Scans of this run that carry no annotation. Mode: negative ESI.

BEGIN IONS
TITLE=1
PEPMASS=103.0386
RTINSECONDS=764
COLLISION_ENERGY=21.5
57.0331 100
59.0487 25
100.9246 18
103.0387 41
END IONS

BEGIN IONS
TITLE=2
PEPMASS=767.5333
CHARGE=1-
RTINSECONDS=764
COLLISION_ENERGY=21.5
255.2334 7
277.2171 6
278.2202 5
279.2331 100
280.2363 67
281.2492 5
282.2518 6
504.3082 4
505.3125 6
767.5385 69
END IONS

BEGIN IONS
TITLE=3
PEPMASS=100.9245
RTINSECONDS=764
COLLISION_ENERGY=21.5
99.9244 36
100.9019 1
100.9246 27
100.9322 100
100.9664 2
END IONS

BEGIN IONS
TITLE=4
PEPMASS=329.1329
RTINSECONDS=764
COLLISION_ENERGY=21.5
163.0325 100
170.1182 3
301.1385 4
329.1362 5
END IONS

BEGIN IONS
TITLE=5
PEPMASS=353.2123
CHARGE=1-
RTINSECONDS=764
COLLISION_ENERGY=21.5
97.2639 7
97.2703 8
115.0362 4
153.2973 4
219.3273 9
219.3461 4
256.4699 3
353.2126 100
END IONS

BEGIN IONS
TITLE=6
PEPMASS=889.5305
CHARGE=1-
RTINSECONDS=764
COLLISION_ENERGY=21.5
68.9942 23
112.9842 100
163.0325 44
219.2110 4
END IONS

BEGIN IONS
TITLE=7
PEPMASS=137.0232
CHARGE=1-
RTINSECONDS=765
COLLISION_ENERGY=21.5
93.0331 95
108.0202 11
133.0238 9
137.0234 100
END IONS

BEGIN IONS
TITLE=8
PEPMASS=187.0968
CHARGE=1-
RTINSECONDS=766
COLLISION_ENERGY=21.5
59.0123 3
88.0587 3
110.9460 3
125.0594 4
125.0959 50
142.8968 6
143.8979 9
158.8921 11
159.8931 13
187.0969 100
END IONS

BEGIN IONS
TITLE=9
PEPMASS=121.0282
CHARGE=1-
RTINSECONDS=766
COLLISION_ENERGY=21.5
65.2806 4
97.2658 12
121.0282 100
END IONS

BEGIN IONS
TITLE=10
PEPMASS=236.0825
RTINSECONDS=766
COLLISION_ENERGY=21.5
74.0778 9
87.9242 9
91.9300 23
103.9187 23
137.9594 9
174.0084 28
176.0243 77
178.0403 100
190.9276 16
236.0828 24
END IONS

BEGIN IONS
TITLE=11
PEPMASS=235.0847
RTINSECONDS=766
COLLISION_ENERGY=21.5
90.9321 49
102.9321 35
103.9186 29
106.9269 23
128.9834 21
145.0154 100
146.9585 51
178.0400 27
190.9279 18
202.8595 19
END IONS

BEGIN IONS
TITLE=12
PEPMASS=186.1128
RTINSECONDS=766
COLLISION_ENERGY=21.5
125.0958 52
134.1604 4
142.8970 8
158.8922 12
186.1127 100
END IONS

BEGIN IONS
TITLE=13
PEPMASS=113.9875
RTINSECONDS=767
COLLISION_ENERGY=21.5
68.9943 100
69.9976 97
97.9298 17
113.9875 18
END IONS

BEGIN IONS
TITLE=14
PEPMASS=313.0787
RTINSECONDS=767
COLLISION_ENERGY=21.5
51.0645 3
75.0073 19
80.9604 3
91.0206 100
106.9605 3
109.9844 3
118.0227 4
255.8708 4
297.0464 5
END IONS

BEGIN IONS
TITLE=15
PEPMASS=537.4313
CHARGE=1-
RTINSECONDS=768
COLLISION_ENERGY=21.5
52.0407 2
55.8983 2
127.9450 2
265.7308 2
266.8098 2
405.4336 2
509.8100 2
537.4315 100
END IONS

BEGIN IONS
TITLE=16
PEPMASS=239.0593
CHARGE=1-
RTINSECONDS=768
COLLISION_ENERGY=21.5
65.9259 3
68.0768 3
154.0619 4
195.1384 27
223.0280 100
END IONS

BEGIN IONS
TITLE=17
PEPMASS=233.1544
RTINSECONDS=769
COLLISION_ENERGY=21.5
83.0487 1
138.0442 1
142.0465 1
163.0324 1
181.0317 1
188.9423 1
233.1542 100
END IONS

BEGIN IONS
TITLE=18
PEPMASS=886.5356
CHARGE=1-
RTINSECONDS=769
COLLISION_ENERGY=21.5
100.9322 18
115.9194 44
158.9745 100
END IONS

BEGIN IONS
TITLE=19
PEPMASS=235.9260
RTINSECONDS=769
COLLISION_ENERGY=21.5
70.9141 55
91.9301 28
103.9190 12
107.9246 12
135.9934 11
145.9293 16
174.0084 27
176.0242 76
178.0399 100
190.9274 19
END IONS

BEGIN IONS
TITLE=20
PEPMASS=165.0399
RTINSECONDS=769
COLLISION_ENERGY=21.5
57.9743 13
121.0281 24
134.0059 18
149.0084 100
165.0406 71
END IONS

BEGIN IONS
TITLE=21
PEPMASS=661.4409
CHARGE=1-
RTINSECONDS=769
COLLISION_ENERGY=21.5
69.3948 13
163.0325 100
661.4387 4
END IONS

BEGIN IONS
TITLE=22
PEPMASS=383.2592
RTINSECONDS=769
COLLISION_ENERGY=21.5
337.2186 4
383.2601 100
END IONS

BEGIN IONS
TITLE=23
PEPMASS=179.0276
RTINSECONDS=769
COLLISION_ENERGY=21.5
70.8929 17
70.8971 6
71.0122 6
84.9893 10
134.9868 7
146.0474 9
155.9472 4
162.0248 7
163.0276 7
179.0276 100
END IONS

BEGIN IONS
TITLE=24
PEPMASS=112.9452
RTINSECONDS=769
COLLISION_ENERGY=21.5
68.9943 100
END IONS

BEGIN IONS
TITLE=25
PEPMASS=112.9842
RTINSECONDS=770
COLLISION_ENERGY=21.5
68.9943 100
112.9843 9
END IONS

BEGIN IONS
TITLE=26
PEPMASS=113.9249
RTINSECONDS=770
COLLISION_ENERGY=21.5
68.9943 50
69.9976 50
97.9298 10
113.9249 100
END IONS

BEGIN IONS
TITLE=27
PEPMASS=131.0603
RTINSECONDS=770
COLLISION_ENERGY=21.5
85.0642 4
87.0438 9
98.8588 3
99.9244 9
113.9250 36
131.0604 100
END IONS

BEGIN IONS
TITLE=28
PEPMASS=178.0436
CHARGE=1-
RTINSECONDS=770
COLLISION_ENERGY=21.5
69.9708 43
84.9891 5
134.9872 4
146.0131 5
146.0483 4
162.0247 67
178.0434 100
END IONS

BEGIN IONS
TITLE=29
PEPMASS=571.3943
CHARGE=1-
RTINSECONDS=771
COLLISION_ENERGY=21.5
147.0553 4
162.0253 2
163.0326 29
203.1774 2
273.1068 2
543.3976 9
571.3942 100
END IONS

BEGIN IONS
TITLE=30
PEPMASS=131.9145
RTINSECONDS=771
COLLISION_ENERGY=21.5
99.9243 7
100.9324 7
115.9194 100
END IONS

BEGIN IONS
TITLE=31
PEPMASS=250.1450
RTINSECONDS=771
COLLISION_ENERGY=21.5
134.9861 5
150.0811 3
250.1446 100
END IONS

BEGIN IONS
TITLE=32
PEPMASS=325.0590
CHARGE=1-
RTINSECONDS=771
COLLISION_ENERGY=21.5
161.0171 1
162.0247 30
163.0325 15
325.0589 100
END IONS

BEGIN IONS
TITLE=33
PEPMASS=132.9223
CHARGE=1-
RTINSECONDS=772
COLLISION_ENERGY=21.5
100.9321 6
115.9194 100
116.9195 5
132.9222 19
END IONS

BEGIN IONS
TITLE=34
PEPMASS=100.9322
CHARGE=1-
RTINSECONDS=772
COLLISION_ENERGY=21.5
99.9244 35
100.9022 1
100.9246 34
100.9322 100
100.9657 1
END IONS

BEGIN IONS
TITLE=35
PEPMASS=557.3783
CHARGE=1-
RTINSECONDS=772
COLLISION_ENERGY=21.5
61.9322 6
67.0397 2
147.0547 4
162.0250 5
163.0326 53
163.1875 2
245.0751 23
529.3822 8
539.3640 6
557.3786 100
END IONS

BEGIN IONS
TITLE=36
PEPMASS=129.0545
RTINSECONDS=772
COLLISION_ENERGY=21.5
85.0282 38
99.9245 100
129.0547 25
END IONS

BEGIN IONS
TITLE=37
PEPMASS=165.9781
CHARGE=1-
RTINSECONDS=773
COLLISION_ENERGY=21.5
57.9745 1
134.0059 1
165.9781 100
END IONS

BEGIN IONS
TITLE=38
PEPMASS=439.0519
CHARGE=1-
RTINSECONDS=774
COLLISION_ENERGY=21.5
68.9943 5
70.8963 3
112.9842 79
114.9408 4
162.0255 5
237.9125 4
325.0593 100
END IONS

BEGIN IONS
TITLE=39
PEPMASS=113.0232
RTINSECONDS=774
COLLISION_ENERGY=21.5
68.9943 100
END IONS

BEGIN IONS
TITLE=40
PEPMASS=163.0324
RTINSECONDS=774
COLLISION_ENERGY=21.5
101.9221 4
118.9233 3
118.9913 17
119.0488 11
163.0324 100
END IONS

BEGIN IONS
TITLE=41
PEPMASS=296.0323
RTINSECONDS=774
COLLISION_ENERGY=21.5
201.1838 2
296.0324 100
END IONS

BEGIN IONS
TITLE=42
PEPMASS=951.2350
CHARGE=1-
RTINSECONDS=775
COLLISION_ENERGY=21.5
74.9893 5
91.0206 77
149.0087 6
165.0400 100
223.0281 45
239.0595 33
297.0475 12
313.0793 6
END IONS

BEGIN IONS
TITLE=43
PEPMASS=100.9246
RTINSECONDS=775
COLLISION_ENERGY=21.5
99.9244 33
100.9025 1
100.9246 29
100.9322 100
100.9654 1
END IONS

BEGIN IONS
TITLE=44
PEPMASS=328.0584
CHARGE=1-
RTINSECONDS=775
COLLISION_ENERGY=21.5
106.8885 2
162.0244 9
163.0288 7
164.0200 5
164.0351 5
165.0249 5
165.9781 8
166.0307 3
219.2071 5
328.0579 100
END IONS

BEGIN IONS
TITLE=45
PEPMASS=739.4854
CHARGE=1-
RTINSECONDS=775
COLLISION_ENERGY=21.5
163.0326 100
279.2330 18
280.2365 13
END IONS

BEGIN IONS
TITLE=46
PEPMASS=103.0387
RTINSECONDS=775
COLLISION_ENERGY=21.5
57.0331 100
59.0487 16
99.9244 19
100.9246 29
103.0386 39
END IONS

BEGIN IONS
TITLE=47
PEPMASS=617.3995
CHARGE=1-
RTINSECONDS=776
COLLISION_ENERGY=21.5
55.9867 16
108.0594 19
218.9599 18
227.8621 18
298.2404 17
526.8523 19
571.3933 100
END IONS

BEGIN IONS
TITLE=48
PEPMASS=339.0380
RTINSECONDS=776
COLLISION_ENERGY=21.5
163.0332 3
163.1117 19
176.0042 29
177.0119 16
248.8260 15
321.2042 3
339.0380 100
END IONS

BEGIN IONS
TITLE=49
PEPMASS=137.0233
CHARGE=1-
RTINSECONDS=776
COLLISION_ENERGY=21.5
56.9315 5
93.0332 100
137.0234 86
END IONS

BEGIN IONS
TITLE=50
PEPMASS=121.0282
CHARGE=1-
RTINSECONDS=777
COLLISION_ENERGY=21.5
71.0426 3
87.9044 3
94.0282 4
121.0282 100
END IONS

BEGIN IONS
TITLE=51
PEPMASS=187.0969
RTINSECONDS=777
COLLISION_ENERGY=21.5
99.9239 3
115.9191 3
125.0959 39
142.8969 9
143.8980 10
158.8921 12
159.8926 14
168.0417 3
169.0858 4
187.0968 100
END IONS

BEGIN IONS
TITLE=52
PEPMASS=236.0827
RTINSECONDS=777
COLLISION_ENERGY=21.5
91.9299 19
103.9190 19
107.9251 9
133.9769 11
138.8785 9
174.0095 16
176.0246 58
178.0401 100
219.1223 17
236.0840 16
END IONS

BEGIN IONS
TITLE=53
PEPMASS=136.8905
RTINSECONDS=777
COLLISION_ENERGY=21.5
54.2027 1
56.2715 2
58.3770 2
70.7833 10
83.3197 2
93.0331 24
118.5436 2
127.8132 1
136.8905 100
END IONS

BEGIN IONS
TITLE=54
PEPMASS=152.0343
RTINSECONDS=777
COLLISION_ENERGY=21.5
91.9298 25
120.8956 6
152.0343 100
END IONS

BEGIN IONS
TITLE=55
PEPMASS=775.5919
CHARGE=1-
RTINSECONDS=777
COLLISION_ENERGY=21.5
125.0956 46
142.9392 39
163.0328 99
219.1116 100
330.9266 44
634.0567 48
713.6829 44
729.5650 92
END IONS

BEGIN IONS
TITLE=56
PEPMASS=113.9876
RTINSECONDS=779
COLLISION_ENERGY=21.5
68.9943 100
69.9976 95
97.9299 38
113.9878 15
END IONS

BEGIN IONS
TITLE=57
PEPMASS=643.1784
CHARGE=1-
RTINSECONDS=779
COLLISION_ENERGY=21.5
100.9320 26
115.9194 34
158.9745 100
488.8236 5
END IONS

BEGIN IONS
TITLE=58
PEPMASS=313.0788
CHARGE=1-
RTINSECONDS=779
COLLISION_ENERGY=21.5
74.9888 3
75.0073 21
91.0206 100
255.2338 4
297.0481 7
END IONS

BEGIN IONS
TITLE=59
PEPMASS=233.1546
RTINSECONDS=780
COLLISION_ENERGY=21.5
83.0486 1
138.8632 1
140.9088 1
163.0317 1
215.8833 1
233.1543 100
END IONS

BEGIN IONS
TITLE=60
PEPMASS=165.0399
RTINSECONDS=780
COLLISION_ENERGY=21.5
57.9743 10
79.0725 4
79.8768 5
121.0281 16
134.0059 14
149.0087 100
165.0403 67
END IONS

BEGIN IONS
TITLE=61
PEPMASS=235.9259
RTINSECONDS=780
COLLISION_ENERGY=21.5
91.9299 20
103.9189 32
107.9248 13
174.0086 22
176.0244 69
178.0399 100
190.9283 15
END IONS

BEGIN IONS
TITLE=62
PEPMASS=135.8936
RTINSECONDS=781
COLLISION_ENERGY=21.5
69.2854 2
70.5883 15
87.6561 2
93.0330 4
135.8936 100
END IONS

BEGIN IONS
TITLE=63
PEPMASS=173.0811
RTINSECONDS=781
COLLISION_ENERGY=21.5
59.0123 14
99.9242 8
111.0802 54
114.0243 5
115.9197 5
116.9273 8
127.1115 10
129.0542 6
129.0907 6
173.0812 100
END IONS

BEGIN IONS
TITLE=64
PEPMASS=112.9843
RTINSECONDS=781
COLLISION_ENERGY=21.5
68.9943 100
112.9843 10
END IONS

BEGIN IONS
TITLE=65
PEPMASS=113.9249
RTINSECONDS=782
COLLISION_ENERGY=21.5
68.9943 45
69.9976 43
97.9298 10
113.9249 100
END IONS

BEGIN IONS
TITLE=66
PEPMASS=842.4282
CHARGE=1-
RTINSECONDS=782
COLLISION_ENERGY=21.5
196.8950 2
233.9259 2
251.9366 2
255.2319 2
375.1898 1
400.9174 1
465.4581 1
806.4086 2
824.4207 12
842.4286 100
END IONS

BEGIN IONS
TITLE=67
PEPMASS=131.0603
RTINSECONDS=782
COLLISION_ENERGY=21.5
58.0445 2
72.9893 2
76.9940 2
85.0645 3
87.0437 9
99.0203 2
99.9243 5
113.9250 20
131.0603 100
END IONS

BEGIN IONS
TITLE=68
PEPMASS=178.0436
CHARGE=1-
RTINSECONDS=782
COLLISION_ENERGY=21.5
56.8949 3
59.9962 3
84.9888 3
146.0485 7
150.9537 4
162.0248 58
178.0435 100
END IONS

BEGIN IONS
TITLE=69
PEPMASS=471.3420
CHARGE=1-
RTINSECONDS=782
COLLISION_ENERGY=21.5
135.1597 1
147.0555 3
159.9842 1
162.0252 2
163.0326 21
291.9609 1
443.3456 11
451.7119 1
471.3415 100
END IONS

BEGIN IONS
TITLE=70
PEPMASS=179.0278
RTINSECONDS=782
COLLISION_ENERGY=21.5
71.0120 3
84.9890 4
139.0553 3
145.0394 4
146.0475 12
150.9527 3
162.0245 9
163.0286 3
179.0277 100
END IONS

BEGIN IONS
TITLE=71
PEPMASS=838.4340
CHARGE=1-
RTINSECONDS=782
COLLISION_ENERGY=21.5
129.0561 3
141.9593 5
279.2328 10
415.2259 5
488.4630 3
540.1835 11
778.3859 32
787.3410 3
820.4178 18
838.4337 100
END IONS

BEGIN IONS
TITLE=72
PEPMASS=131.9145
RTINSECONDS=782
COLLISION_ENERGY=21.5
99.9245 7
100.9322 7
115.9194 100
END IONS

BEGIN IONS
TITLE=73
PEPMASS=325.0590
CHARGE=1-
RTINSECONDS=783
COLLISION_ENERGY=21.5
161.0173 1
162.0247 29
163.0326 14
325.0590 100
END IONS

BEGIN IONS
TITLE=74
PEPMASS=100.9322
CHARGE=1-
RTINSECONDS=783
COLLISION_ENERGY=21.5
83.9297 1
87.0662 1
100.9322 100
END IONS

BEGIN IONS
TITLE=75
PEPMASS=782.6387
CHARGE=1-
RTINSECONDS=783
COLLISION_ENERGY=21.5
722.6172 100
END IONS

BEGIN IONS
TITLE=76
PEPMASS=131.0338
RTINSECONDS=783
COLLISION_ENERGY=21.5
85.0644 33
87.0436 74
99.9244 35
113.9249 100
131.0337 34
END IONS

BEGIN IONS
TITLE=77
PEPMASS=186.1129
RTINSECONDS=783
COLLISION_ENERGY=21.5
70.0036 4
125.0960 74
142.8973 8
158.8925 8
186.1127 100
END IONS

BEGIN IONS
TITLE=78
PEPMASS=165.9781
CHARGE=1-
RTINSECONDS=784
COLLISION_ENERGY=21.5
57.9745 1
134.0057 1
165.9781 100
END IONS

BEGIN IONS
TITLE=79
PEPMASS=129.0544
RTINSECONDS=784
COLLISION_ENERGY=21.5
85.0279 100
114.0301 58
129.0537 69
END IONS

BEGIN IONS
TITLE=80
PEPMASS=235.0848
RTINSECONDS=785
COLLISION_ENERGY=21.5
59.8979 19
65.9198 20
90.9321 33
97.0117 19
102.9323 22
126.0876 18
128.9843 39
145.0158 100
146.9586 42
END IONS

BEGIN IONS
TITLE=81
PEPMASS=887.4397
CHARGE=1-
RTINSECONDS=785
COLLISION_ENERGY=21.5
163.0325 70
214.0478 13
252.9550 7
270.9673 14
288.9784 10
533.1994 10
535.2136 34
551.2087 8
579.2021 100
795.4282 43
END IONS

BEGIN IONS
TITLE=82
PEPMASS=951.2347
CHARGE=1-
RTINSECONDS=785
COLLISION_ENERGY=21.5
74.9893 5
91.0207 90
149.0085 7
163.0325 6
165.0399 100
223.0279 44
239.0598 39
297.0473 12
313.0787 6
END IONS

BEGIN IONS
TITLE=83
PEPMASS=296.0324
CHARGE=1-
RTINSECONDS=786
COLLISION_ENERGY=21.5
59.0894 2
70.0290 24
235.9863 2
296.0323 100
END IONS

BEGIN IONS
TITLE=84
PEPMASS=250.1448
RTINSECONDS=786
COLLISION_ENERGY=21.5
58.9790 3
103.9189 4
134.9865 4
166.0611 3
241.7814 3
250.1446 100
END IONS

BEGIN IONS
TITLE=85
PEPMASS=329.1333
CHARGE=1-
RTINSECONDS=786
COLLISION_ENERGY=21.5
163.0326 100
164.0198 4
179.1609 4
202.7765 4
219.2484 7
329.1322 7
END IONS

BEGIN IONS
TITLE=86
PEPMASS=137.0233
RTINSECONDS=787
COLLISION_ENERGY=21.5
68.9583 100
72.9194 4
93.0331 50
108.0207 4
137.0234 43
END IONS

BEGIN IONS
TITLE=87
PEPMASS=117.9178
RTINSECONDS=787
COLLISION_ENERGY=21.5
99.9243 100
100.9245 20
101.9225 6
117.9177 41
END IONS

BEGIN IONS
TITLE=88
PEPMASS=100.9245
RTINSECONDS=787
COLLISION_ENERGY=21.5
68.9985 34
69.0028 41
100.9246 100
END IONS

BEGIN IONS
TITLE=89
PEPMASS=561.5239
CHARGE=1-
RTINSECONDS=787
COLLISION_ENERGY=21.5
52.0328 12
71.0017 12
96.0703 15
287.7544 12
362.1797 13
515.5153 100
END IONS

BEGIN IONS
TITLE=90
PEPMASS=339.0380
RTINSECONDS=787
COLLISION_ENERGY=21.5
163.1117 63
176.0045 30
321.2095 11
339.0378 100
END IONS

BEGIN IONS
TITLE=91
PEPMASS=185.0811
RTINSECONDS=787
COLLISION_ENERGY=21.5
69.0665 100
113.0971 5
125.0960 8
140.8984 8
141.0909 25
156.8934 24
181.0060 4
185.0811 29
END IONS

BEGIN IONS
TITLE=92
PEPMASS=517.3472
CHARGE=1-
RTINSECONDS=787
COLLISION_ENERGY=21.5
71.1568 100
71.1609 56
71.1642 52
83.7511 29
93.3304 29
113.3188 29
128.6641 30
172.0522 30
208.5442 30
471.3413 90
END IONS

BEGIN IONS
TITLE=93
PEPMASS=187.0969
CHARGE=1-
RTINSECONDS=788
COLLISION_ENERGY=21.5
59.0123 3
99.9240 3
102.9739 2
125.0497 2
125.0959 48
143.8978 6
158.8925 7
159.8931 7
187.0970 100
END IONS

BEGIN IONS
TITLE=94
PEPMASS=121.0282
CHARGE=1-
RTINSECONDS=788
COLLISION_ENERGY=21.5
53.0210 6
79.8832 4
106.8940 4
121.0282 100
END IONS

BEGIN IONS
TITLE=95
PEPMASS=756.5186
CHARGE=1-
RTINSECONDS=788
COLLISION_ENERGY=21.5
84.0598 6
182.0210 3
219.0042 4
255.2327 38
279.2332 100
295.2256 4
317.9602 3
494.2917 6
653.6878 4
756.5188 96
END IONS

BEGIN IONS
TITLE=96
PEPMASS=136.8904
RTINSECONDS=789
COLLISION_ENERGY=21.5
70.4189 12
70.4231 29
93.0332 62
98.1885 4
104.5126 5
136.8907 100
END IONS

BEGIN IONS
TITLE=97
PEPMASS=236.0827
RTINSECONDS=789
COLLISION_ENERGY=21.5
91.9297 24
103.9188 15
135.9932 11
174.0085 36
176.0247 54
178.0401 100
219.0301 17
219.0485 14
225.8653 11
236.0826 25
END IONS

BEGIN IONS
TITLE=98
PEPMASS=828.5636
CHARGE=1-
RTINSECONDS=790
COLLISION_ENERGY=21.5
92.0655 5
241.0114 5
241.2181 3
279.2336 2
288.2910 2
377.2131 5
539.2628 4
540.2395 1
768.5467 4
828.5626 100
END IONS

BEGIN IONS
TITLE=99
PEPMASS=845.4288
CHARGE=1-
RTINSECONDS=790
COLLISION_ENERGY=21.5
93.9394 5
163.0318 2
172.9536 2
236.9250 4
252.9180 1
754.3862 5
797.4012 3
809.4042 3
827.4157 12
845.4257 100
END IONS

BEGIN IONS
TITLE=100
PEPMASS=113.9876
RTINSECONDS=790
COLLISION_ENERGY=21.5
68.9943 99
69.9977 100
72.0018 6
97.9299 23
113.9879 23
END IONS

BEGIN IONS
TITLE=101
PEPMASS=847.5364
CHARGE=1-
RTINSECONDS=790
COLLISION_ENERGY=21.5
70.8925 5
241.0124 5
269.2506 3
279.2346 2
305.2503 1
405.2409 4
437.4003 1
567.2982 3
744.7260 1
847.5423 100
END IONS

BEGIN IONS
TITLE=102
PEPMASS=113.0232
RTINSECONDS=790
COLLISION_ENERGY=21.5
68.9943 100
END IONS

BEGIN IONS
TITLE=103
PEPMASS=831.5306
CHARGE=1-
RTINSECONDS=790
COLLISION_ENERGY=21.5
163.0319 6
312.0113 3
329.9223 3
561.8098 3
602.7379 3
743.9578 3
831.5295 100
END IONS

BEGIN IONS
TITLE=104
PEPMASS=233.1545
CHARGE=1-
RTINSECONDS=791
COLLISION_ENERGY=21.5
93.0731 1
100.9242 1
188.9422 1
219.1028 2
233.1542 100
END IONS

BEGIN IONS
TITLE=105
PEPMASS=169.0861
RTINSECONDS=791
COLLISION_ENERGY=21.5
71.0490 8
97.0647 20
125.0592 11
125.0960 100
140.9372 9
163.0445 9
169.0864 46
END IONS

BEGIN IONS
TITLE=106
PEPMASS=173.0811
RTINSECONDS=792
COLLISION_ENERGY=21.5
59.0122 10
74.0180 5
111.0802 55
115.9190 4
129.0907 7
173.0811 100
END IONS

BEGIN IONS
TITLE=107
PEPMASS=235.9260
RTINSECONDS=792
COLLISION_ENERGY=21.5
91.9300 24
103.9187 24
113.9903 10
174.0087 25
176.0241 64
178.0405 100
END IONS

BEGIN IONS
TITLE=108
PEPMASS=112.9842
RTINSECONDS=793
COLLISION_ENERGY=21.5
68.9943 100
112.9843 10
END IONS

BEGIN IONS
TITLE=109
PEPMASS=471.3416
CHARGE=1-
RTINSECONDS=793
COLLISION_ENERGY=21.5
147.0552 3
162.0254 1
163.0325 23
293.3526 1
348.7596 1
397.9627 1
406.8287 1
436.6919 1
443.3459 14
471.3412 100
END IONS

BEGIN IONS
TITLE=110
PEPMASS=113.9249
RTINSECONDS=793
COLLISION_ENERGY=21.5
68.9943 45
69.9977 38
85.0337 3
97.9299 12
113.9249 100
END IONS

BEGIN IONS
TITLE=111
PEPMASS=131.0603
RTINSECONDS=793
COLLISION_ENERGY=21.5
50.8981 2
75.0732 2
77.9522 2
85.0643 7
87.0436 14
99.9244 5
113.9250 19
124.0066 3
131.0603 100
END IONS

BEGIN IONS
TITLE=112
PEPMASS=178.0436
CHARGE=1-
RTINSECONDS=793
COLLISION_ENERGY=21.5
146.0138 4
146.0478 5
162.0246 56
178.0434 100
END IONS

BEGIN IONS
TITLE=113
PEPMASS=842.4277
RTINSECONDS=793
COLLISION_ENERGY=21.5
68.9567 70
279.2332 17
280.2361 19
281.2400 7
293.2475 18
294.2508 19
781.5566 10
782.5624 61
824.4273 12
842.4290 100
END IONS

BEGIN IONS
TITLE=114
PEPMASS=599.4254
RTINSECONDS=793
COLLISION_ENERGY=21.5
142.9944 2
147.0541 3
163.0325 25
191.8046 2
263.7061 2
552.4982 2
553.5032 64
571.4294 8
599.4257 100
END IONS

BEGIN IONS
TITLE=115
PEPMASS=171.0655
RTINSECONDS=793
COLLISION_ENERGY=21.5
104.8974 13
127.0754 100
171.0653 52
END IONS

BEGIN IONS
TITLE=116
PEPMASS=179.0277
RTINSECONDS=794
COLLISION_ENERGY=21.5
52.9767 6
59.0121 5
70.9593 13
70.9636 11
71.0124 6
84.9892 7
111.0378 4
146.0476 15
162.0255 10
179.0276 100
END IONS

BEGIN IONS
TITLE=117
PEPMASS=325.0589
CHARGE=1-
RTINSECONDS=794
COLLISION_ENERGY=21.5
161.0172 1
162.0247 30
163.0325 15
325.0589 100
END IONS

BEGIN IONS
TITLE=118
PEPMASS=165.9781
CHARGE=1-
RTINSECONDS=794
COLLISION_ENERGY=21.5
57.9745 1
134.0059 1
165.9781 100
END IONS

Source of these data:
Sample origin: Solanum lycopersicum
MS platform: Thermo Q Exactive Plus Orbitrap
Sample: extract: isopropanol/chloroform/methanol lipid extraction; method: C30 reversed phase, negative mode; strain: Moneymaker; material: roots; treatment: control (no waterlogging)
Project: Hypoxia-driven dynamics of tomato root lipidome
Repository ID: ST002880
